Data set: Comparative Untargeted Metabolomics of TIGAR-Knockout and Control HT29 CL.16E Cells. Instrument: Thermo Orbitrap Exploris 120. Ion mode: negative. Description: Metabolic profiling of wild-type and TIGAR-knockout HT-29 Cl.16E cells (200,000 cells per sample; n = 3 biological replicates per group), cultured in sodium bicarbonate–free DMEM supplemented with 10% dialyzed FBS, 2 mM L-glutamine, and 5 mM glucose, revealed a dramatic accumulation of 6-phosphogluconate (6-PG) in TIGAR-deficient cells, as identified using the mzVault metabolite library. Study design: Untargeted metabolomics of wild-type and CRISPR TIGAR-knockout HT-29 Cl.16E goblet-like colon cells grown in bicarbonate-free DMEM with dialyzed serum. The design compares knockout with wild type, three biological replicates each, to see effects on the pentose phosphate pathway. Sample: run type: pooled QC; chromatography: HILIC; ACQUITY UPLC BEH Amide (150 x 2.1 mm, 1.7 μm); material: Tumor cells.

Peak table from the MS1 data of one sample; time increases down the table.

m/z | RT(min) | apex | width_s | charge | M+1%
280.8823 | 7.55 | 2.1e5 | 7 | - | -
328.8665 | 7.55 | 9.8e4 | 6 | - | -
325.8675 | 7.56 | 5.5e5 | 6 | - | -
203.9293 | 7.56 | 1.8e5 | 7 | - | -
327.8549 | 7.56 | 1.5e5 | 5 | - | -
253.9062 | 7.56 | 1.4e5 | 7 | - | -
393.8371 | 7.56 | 1.1e5 | 6 | - | -
372.8456 | 7.56 | 7.7e4 | 6 | - | -
220.9445 | 7.56 | 7.6e4 | 9 | - | -
390.8548 | 7.56 | 7.2e4 | 3 | - | -
368.8413 | 7.56 | 4.8e5 | 6 | - | -
344.8616 | 7.56 | 1.5e5 | 6 | - | -
172.9290 | 7.56 | 1.4e5 | 9 | - | -
286.9157 | 7.56 | 1.2e5 | 8 | - | -
375.8431 | 7.56 | 7.3e4 | 6 | - | -
272.9007 | 7.57 | 3.7e5 | 9 | - | -
328.8883 | 7.57 | 2.3e5 | 8 | - | -
386.8459 | 7.57 | 2.2e5 | 6 | - | -
320.8747 | 7.57 | 1.5e5 | 8 | - | -
161.0217 | 7.57 | 9.5e4 | 3 | - | -
371.8459 | 7.57 | 4.3e5 | 4 | - | -
392.8404 | 7.57 | 9.6e4 | 6 | - | -
286.8963 | 7.57 | 7.7e4 | 3 | - | -
160.0376 | 7.58 | 1.6e5 | 4 | - | -
312.8932 | 7.59 | 3.0e5 | 8 | - | -
163.9637 | 7.59 | 1.4e5 | 3 | - | -
374.8807 | 7.59 | 3.2e5 | 1 | - | -
359.8696 | 7.59 | 2.0e5 | 7 | - | -
377.8636 | 7.59 | 1.8e5 | 3 | - | -
293.8987 | 7.59 | 1.5e5 | 8 | - | -
243.9218 | 7.59 | 1.3e5 | 4 | - | -
326.9086 | 7.59 | 1.0e5 | 8 | - | -
311.8917 | 7.59 | 8.4e4 | 5 | - | -
337.8885 | 7.59 | 8.2e4 | 5 | - | -
318.8945 | 7.59 | 6.8e4 | 3 | - | -
384.3572 | 7.60 | 7.5e4 | 5 | - | -
378.8642 | 7.60 | 3.5e5 | 9 | - | -
364.3604 | 7.60 | 8.5e4 | 5 | - | -
238.9004 | 7.60 | 7.4e4 | 11 | - | -
302.8903 | 7.62 | 9.5e4 | 10 | - | -
376.3701 | 7.63 | 2.2e5 | 8 | - | -
392.8799 | 7.63 | 9.7e4 | 7 | - | -
392.8617 | 7.63 | 1.0e5 | 5 | - | -
180.9581 | 7.63 | 7.0e4 | 11 | - | -
160.0377 | 7.64 | 1.6e5 | 19 | - | -
159.0095 | 7.65 | 4.4e5 | 26 | - | -
220.9185 | 7.65 | 1.2e5 | 22 | - | -
198.9365 | 7.66 | 1.8e5 | 25 | - | -
188.9304 | 7.66 | 1.3e5 | 5 | - | -
395.8653 | 7.66 | 1.1e5 | 10 | - | -
294.9249 | 7.66 | 9.4e4 | 3 | - | -
342.8822 | 7.66 | 2.8e5 | 9 | - | -
356.3739 | 7.66 | 1.9e5 | 7 | - | -
224.9159 | 7.67 | 3.1e5 | 26 | - | -
162.9505 | 7.67 | 2.2e5 | 5 | - | -
228.9437 | 7.70 | 2.9e5 | 20 | - | -
188.9503 | 7.70 | 1.0e5 | 9 | - | -
385.9023 | 7.71 | 7.1e4 | 6 | - | -
264.9084 | 7.72 | 3.0e5 | 24 | - | -
162.9511 | 7.72 | 2.7e5 | 4 | - | -
241.0557 | 7.72 | 9.0e4 | 61 | - | -
329.8964 | 7.73 | 8.8e4 | 9 | - | -
237.9322 | 7.73 | 6.0e5 | 19 | - | -
302.9201 | 7.73 | 4.3e5 | 2 | - | -
212.9505 | 7.73 | 4.1e5 | 1 | - | -
269.9584 | 7.73 | 2.4e5 | 15 | - | -
375.9223 | 7.73 | 1.8e5 | 2 | - | -
215.9502 | 7.73 | 1.6e5 | 13 | - | -
196.9557 | 7.73 | 1.5e5 | 2 | - | -
342.9114 | 7.73 | 1.4e5 | 3 | - | -
271.9377 | 7.73 | 1.4e5 | 7 | - | -
333.9122 | 7.73 | 1.3e5 | 12 | - | -
229.9658 | 7.73 | 1.2e5 | 2 | - | -
292.9357 | 7.73 | 9.4e4 | 13 | - | -
181.9505 | 7.73 | 8.8e4 | 2 | - | -
389.8741 | 7.75 | 8.6e4 | 3 | - | -
352.8936 | 7.75 | 7.7e4 | 9 | - | -
335.3976 | 7.76 | 2.0e5 | 3 | - | -
180.9262 | 7.76 | 1.1e5 | 14 | - | -
246.8975 | 7.76 | 9.7e4 | 7 | - | -
176.9757 | 7.76 | 7.8e4 | 9 | - | -
396.8932 | 7.77 | 2.6e5 | 15 | - | -
343.9106 | 7.77 | 1.3e5 | 16 | - | -
286.9558 | 7.77 | 1.2e5 | 19 | - | -
207.9533 | 7.77 | 8.7e4 | 19 | - | -
189.9427 | 7.78 | 4.5e5 | 21 | - | -
162.9509 | 7.79 | 3.0e5 | 9 | - | -
268.9052 | 7.79 | 1.2e5 | 5 | - | -
367.8508 | 7.79 | 1.0e5 | 12 | - | -
162.9714 | 7.79 | 1.0e5 | 16 | - | -
315.9013 | 7.79 | 7.7e4 | 4 | - | -
242.9461 | 7.79 | 7.5e4 | 16 | - | -
392.9199 | 7.79 | 7.4e4 | 19 | - | -
304.9008 | 7.79 | 4.0e5 | 24 | - | -
228.9168 | 7.79 | 3.6e5 | 19 | - | -
246.9632 | 7.79 | 1.6e5 | 18 | - | -
188.9281 | 7.79 | 1.5e5 | 14 | - | -
371.8861 | 7.79 | 7.7e4 | 6 | - | -
356.9029 | 7.79 | 7.6e4 | 17 | - | -
300.9715 | 7.79 | 7.3e4 | 20 | - | -
